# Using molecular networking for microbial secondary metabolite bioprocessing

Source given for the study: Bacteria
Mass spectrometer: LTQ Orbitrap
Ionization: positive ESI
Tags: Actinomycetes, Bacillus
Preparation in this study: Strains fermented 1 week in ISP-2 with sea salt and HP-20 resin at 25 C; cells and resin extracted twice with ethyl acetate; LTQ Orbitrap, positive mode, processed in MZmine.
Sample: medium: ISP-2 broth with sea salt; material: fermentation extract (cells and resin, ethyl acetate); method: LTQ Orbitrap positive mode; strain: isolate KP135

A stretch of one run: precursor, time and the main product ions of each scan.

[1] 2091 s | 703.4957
419.224  100; 703.493  37; 273.818  32; 420.227  17; 615.442  9;
645.457  8; 375.198  8; 199.216  5; 616.449  5; 448.234  5;
284.077  5; 329.317  4; 252.132  4; 204.225  4; 393.207  4;
264.103  4; 265.895  3; 411.721  3; 659.459  3; 337.077  3;
265.793  3; 316.879  3

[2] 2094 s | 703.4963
419.224  100; 703.493  38; 273.818  25; 420.228  14; 615.442  8;
375.199  7; 645.428  6; 284.078  5; 448.216  4; 329.302  4;
651.896  3; 252.121  3; 601.997  3; 639.154  3; 576.184  3;
585.866  3; 695.361  3; 300.084  3; 334.913  3; 495.656  3;
493.260  3; 572.845  3

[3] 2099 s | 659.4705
375.198  100; 273.818  26; 659.469  22; 376.201  15; 571.415  8;
331.171  5; 329.325  5; 448.245  4; 284.078  4; 252.137  4;
651.878  4; 199.221  3; 204.228  3; 287.143  3; 265.918  3;
291.707  3; 270.298  3; 591.552  3; 293.696  3; 586.957  3;
494.396  3; 607.745  3

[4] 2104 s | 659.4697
375.198  100; 273.818  40; 659.468  24; 376.201  16; 645.472  10;
571.416  8; 329.325  8; 448.248  6; 284.078  6; 199.221  5;
528.242  5; 331.174  5; 389.941  4; 424.316  4; 372.002  4;
418.362  4; 516.163  4; 573.958  4; 252.139  4; 639.467  4;
584.375  4; 265.794  4

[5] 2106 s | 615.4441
331.172  100; 273.818  43; 615.443  13; 332.175  11; 527.389  9;
252.137  7; 284.078  6; 448.246  6; 264.103  5; 346.197  5;
305.155  5; 315.043  5; 518.028  5; 300.061  5; 173.027  4;
508.544  4; 418.377  4; 456.810  4; 265.914  4; 265.889  4;
418.397  4; 411.720  4

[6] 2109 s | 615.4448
331.172  100; 273.818  46; 615.443  16; 332.174  11; 329.315  9;
264.103  7; 284.077  7; 448.236  7; 252.131  7; 199.215  6;
204.229  5; 335.878  5; 527.386  5; 334.941  5; 194.179  5;
415.415  5; 399.231  4; 200.213  4; 419.843  4; 546.805  4;
168.890  4; 571.301  4

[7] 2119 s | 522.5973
298.346  100; 270.315  78; 273.817  37; 299.349  21; 463.301  15;
505.408  14; 271.318  11; 204.230  6; 252.136  6; 284.078  6;
329.322  5; 311.293  5; 264.106  5; 199.220  5; 448.240  4;
252.126  4; 345.921  4; 246.890  4; 328.789  3; 429.706  3;
259.782  3; 261.725  3

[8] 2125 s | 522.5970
298.346  100; 270.315  75; 273.818  60; 463.301  21; 299.350  15;
271.318  12; 284.077  11; 448.248  10; 264.103  10; 204.230  9;
329.327  9; 505.406  8; 252.137  8; 199.221  7; 418.143  7;
186.961  6; 365.263  6; 447.458  6; 210.163  6; 293.232  6;
418.118  6; 408.170  5

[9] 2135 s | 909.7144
627.457  100; 273.818  50; 653.472  45; 628.461  28; 333.203  28;
654.476  17; 645.468  10; 329.322  9; 284.078  9; 556.198  7;
819.999  6; 817.279  6; 776.032  6; 441.360  6; 448.241  6;
651.959  6; 468.251  6; 509.565  6; 754.065  5; 660.451  5;
754.636  5; 265.923  5

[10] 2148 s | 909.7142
627.459  100; 273.818  57; 653.474  40; 628.461  26; 333.203  22;
654.474  15; 645.534  12; 547.808  8; 329.353  7; 472.312  7;
599.495  6; 265.870  6; 283.266  6; 345.106  6; 286.711  6;
760.072  6; 753.325  6; 468.156  6; 448.251  5; 271.117  5;
266.046  5; 306.009  5

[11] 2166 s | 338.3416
321.314  100; 303.303  67; 273.817  20; 322.318  11; 304.307  7;
240.232  6; 254.247  5; 268.263  4; 184.169  4; 135.117  4;
282.277  3; 163.147  3; 199.227  3; 212.200  3; 204.228  3;
198.185  3; 226.216  3; 284.078  3; 177.163  3; 329.333  2;
149.132  2; 191.179  2

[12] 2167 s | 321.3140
303.304  100; 273.817  51; 284.077  9; 252.147  9; 304.308  7;
199.226  7; 127.914  6; 204.233  6; 222.993  6; 98.062  5;
167.216  5; 191.110  5; 257.929  5; 128.128  5; 100.913  5;
318.096  4; 105.903  4

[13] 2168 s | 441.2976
315.156  100; 273.818  71; 284.077  16; 316.158  12; 329.333  10;
274.964  9; 264.103  8; 422.042  8; 285.238  7; 429.052  7;
400.673  7; 412.487  7; 337.980  7; 210.264  7; 408.825  7;
243.995  7; 373.192  7; 232.933  6; 114.007  6; 136.997  6;
370.104  6; 225.987  6

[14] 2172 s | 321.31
303.303  100; 273.817  7; 273.051  5; 272.833  4; 284.076  4;
271.880  4; 252.134  3; 199.217  3; 219.209  3; 265.945  3;
121.101  3; 108.960  3; 307.749  3; 199.200  3; 273.300  3;
271.902  3; 252.143  3; 82.876  2; 286.177  2; 103.974  2;
274.163  2; 152.908  2

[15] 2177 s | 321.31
303.303  100; 273.817  8; 273.051  6; 272.000  5; 272.742  5;
284.078  4; 252.136  4; 135.116  4; 272.702  4; 163.148  4;
247.242  4; 272.204  4; 299.357  3; 199.220  3; 191.179  3;
272.249  3; 271.849  3; 271.293  3; 272.285  3; 121.101  3;
260.281  3; 127.839  3

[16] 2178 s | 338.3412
321.314  100; 303.303  68; 322.317  29; 304.307  18; 273.817  11;
254.247  6; 226.215  5; 212.200  5; 268.262  5; 240.232  5;
282.278  4; 198.185  4; 163.147  4; 177.163  3; 205.194  3;
170.153  3; 233.225  2; 135.117  2; 191.179  2; 184.169  2;
209.189  2; 264.104  2

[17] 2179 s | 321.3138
303.303  100; 273.817  47; 304.307  15; 204.233  8; 264.103  7;
284.078  6; 199.219  5; 302.229  5; 222.797  5; 217.037  4;
105.113  4; 206.060  4; 256.010  4; 98.002  4; 149.131  4;
102.939  4; 318.382  4; 252.840  4

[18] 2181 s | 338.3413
321.314  100; 303.303  63; 322.317  28; 304.307  17; 273.817  17;
268.263  7; 212.200  6; 254.246  5; 226.216  5; 240.231  5;
282.278  5; 177.163  4; 198.185  4; 191.179  3; 149.133  3;
184.169  3; 163.148  3; 135.117  3; 329.319  3; 205.194  2;
219.211  2; 284.078  2

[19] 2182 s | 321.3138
303.303  100; 273.817  67; 304.307  17; 264.104  14; 284.077  12;
199.218  10; 252.135  8; 106.129  7; 252.152  7; 265.918  7;
240.947  7; 161.831  6; 182.220  6; 148.919  6; 196.151  6;
173.156  6; 317.060  6; 104.928  6

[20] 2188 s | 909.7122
627.458  100; 273.818  58; 653.472  46; 628.460  29; 333.203  29;
654.481  11; 645.496  11; 329.338  10; 448.265  9; 284.079  9;
651.897  8; 252.151  7; 788.799  7; 841.804  7; 633.612  6;
674.643  6; 654.889  6; 445.049  6; 561.795  6; 442.974  6;
583.853  6; 261.708  5

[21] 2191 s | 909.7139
627.457  100; 653.473  49; 628.459  33; 333.203  23; 273.817  17;
654.475  16; 645.499  15; 284.078  11; 272.962  9; 272.875  8;
271.966  8; 651.906  7; 448.266  7; 272.289  7; 609.391  7;
272.064  7; 322.917  6; 252.150  6; 656.980  6; 334.941  6;
272.862  6; 418.107  6

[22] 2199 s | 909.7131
627.457  100; 653.473  57; 273.818  55; 628.460  33; 333.203  22;
654.477  16; 645.494  10; 284.079  9; 252.146  8; 264.103  8;
750.125  7; 329.335  7; 287.971  6; 756.375  6; 289.111  6;
431.792  6; 373.151  6; 257.982  6; 403.065  6; 817.471  6;
402.490  5; 655.485  5

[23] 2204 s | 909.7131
627.458  100; 273.818  47; 653.472  41; 628.460  33; 333.203  20;
654.473  11; 645.491  9; 284.077  8; 448.257  8; 805.952  7;
264.103  6; 651.913  6; 841.777  6; 334.029  6; 809.741  5;
265.919  5; 606.381  5; 487.122  5; 782.840  5; 753.122  5;
683.987  5; 538.263  4

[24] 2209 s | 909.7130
627.458  100; 273.818  54; 653.474  43; 628.460  37; 333.202  28;
654.477  18; 645.478  12; 264.105  10; 284.078  10; 448.248  8;
252.139  8; 805.967  7; 651.873  7; 329.325  6; 714.488  6;
547.077  6; 312.826  6; 753.899  6; 765.646  6; 503.866  5;
465.273  5; 306.078  5

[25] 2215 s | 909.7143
627.458  100; 653.473  43; 628.460  38; 333.203  27; 654.477  22;
273.817  11; 284.079  10; 448.278  10; 645.516  8; 271.811  8;
616.889  7; 599.508  7; 329.349  7; 272.758  6; 547.827  6;
699.888  6; 272.333  6; 543.369  6; 876.330  6; 561.070  6;
420.680  5; 272.837  5

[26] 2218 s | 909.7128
627.457  100; 273.817  53; 653.471  45; 628.460  33; 333.202  26;
654.475  18; 645.497  12; 284.077  12; 817.269  9; 252.147  9;
448.262  8; 329.336  8; 264.102  7; 373.169  7; 591.953  6;
547.774  6; 655.881  6; 273.722  6; 640.063  6; 284.889  5;
639.534  5; 553.974  5

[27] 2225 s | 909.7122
627.458  100; 653.473  46; 273.817  45; 628.461  37; 333.203  26;
654.475  11; 284.078  8; 651.911  7; 645.477  7; 547.791  6;
817.270  6; 329.327  6; 788.826  6; 448.247  6; 252.143  6;
753.855  5; 790.926  5; 423.173  5; 324.388  5; 519.806  5;
603.028  4; 282.796  4

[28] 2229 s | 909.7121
627.458  100; 653.473  47; 628.460  33; 333.202  28; 273.818  16;
654.474  15; 273.053  11; 284.077  9; 448.228  9; 272.709  8;
753.709  8; 645.458  7; 272.150  7; 252.131  7; 547.840  7;
272.745  7; 272.278  6; 695.176  6; 892.976  6; 272.226  6;
817.262  6; 693.531  6

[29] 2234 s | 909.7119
627.457  100; 273.818  45; 653.473  39; 628.460  30; 333.202  23;
645.454  11; 654.477  11; 448.234  8; 329.314  7; 252.132  6;
754.965  6; 284.077  5; 805.942  5; 328.761  5; 834.531  5;
651.907  5; 378.965  5; 753.777  5; 633.516  5; 524.575  5;
264.102  5; 480.769  5

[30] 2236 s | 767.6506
407.312  100; 408.315  17; 273.818  13; 645.460  12; 448.233  11;
329.319  11; 252.133  10; 651.878  10; 273.050  10; 284.077  9;
272.725  8; 272.187  8; 204.233  8; 272.767  8; 547.751  7;
272.311  7; 441.391  7; 618.047  7; 448.101  6; 265.856  6;
460.138  6; 271.813  6

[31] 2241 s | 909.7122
627.458  100; 273.818  53; 653.473  51; 628.461  36; 333.203  28;
654.474  13; 284.078  11; 645.470  10; 264.104  9; 448.247  8;
329.321  7; 252.138  7; 651.960  6; 715.213  6; 755.484  6;
331.135  6; 819.091  6; 532.859  5; 265.732  5; 819.032  5;
317.964  5; 732.712  5

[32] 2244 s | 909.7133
627.458  100; 273.818  48; 653.472  48; 628.460  33; 333.203  27;
654.478  10; 788.860  9; 329.320  9; 645.470  9; 651.945  8;
252.136  8; 448.241  8; 264.105  7; 284.076  6; 373.174  6;
680.032  6; 502.438  6; 255.201  5; 693.078  5; 611.503  5;
274.172  5; 452.924  5

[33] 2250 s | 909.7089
627.457  100; 273.817  52; 653.473  51; 628.461  30; 333.202  23;
654.475  16; 645.487  11; 284.077  9; 252.142  8; 329.330  8;
448.253  7; 651.921  7; 834.477  7; 651.887  6; 350.383  6;
788.698  5; 547.656  5; 414.360  5; 246.175  5

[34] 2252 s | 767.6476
407.312  100; 273.817  65; 408.316  13; 204.229  12; 264.103  12;
645.478  12; 651.883  11; 284.078  11; 252.142  11; 329.330  10;
448.252  9; 448.089  8; 582.923  7; 373.204  7; 753.960  7;
416.770  7; 613.012  7; 289.808  6; 335.310  6; 393.019  6;
275.883  6; 384.684  6

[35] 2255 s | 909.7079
627.457  100; 273.818  51; 653.472  44; 628.460  33; 333.202  22;
654.479  17; 645.476  12; 329.324  10; 448.244  10; 284.077  9;
252.140  8; 651.888  8; 547.769  7; 599.500  7; 334.205  6;
620.185  6; 390.410  6; 555.741  6; 805.407  5; 535.998  5;
344.156  5; 395.371  5

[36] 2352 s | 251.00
174.992  100; 98.984  69; 204.233  4; 199.228  3; 178.004  3;
232.823  2; 143.969  2; 222.021  2

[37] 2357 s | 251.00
174.992  100; 98.984  81; 204.238  3; 199.226  3; 229.897  3;
211.188  3; 79.874  3; 88.950  3; 154.174  3; 126.831  2;
151.111  2; 190.001  2; 98.108  2; 126.987  2; 61.074  2

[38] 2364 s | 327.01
251.000  100; 174.992  30; 98.984  10; 273.818  7

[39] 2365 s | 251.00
174.992  100; 98.984  76; 204.234  3; 216.019  3; 63.089  3;
126.884  2; 199.226  2; 221.805  2; 118.111  2; 137.891  2;
203.114  2; 135.959  2; 104.992  2; 68.099  2; 220.045  2

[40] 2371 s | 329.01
252.997  100; 251.000  53; 174.992  32; 176.989  17; 98.984  13;
273.818  10; 252.003  8

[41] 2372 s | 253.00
98.984  100; 174.992  66; 176.989  58; 199.230  6; 204.234  5;
89.090  5; 110.110  4; 125.831  4; 73.943  4; 149.005  4;
119.057  4; 225.107  4; 87.876  4; 210.833  4; 112.960  4

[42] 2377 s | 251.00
174.992  100; 98.984  79; 199.230  5; 204.235  3; 193.216  3;
124.142  3; 78.042  2; 107.877  2; 56.032  2; 140.963  2;
95.871  2

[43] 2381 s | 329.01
252.997  100; 251.000  55; 174.992  36; 98.984  16; 176.989  16;
273.818  11; 252.003  9

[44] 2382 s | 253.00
98.984  100; 176.989  72; 174.992  67; 204.234  7; 199.212  6;
205.143  5; 128.832  4; 219.769  4; 109.005  4; 228.286  4;
106.102  4; 99.065  3; 56.946  3

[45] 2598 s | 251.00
174.992  100; 98.984  75; 199.202  3; 229.206  2

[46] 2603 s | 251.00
174.992  100; 98.984  73; 193.004  3; 204.225  2; 199.216  2;
243.174  2

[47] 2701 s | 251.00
174.992  100; 98.984  71; 204.225  3; 193.003  3; 70.934  2;
224.117  2; 122.881  2; 94.117  2; 245.037  2

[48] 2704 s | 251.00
174.992  100; 98.984  69; 199.221  3; 204.228  2; 233.022  2;
193.003  2

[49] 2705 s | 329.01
252.997  100; 251.000  49; 174.992  32; 176.989  15; 98.984  15;
273.818  9; 252.003  6

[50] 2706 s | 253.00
98.984  100; 174.992  61; 176.989  60; 204.227  5; 175.996  4;
161.129  4; 149.015  4; 165.176  3; 249.292  3; 206.913  3;
113.995  3; 190.930  3; 134.929  3; 239.930  3; 136.097  3;
159.937  3; 185.785  3

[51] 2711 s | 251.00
174.992  100; 98.984  64; 204.229  3; 216.018  2
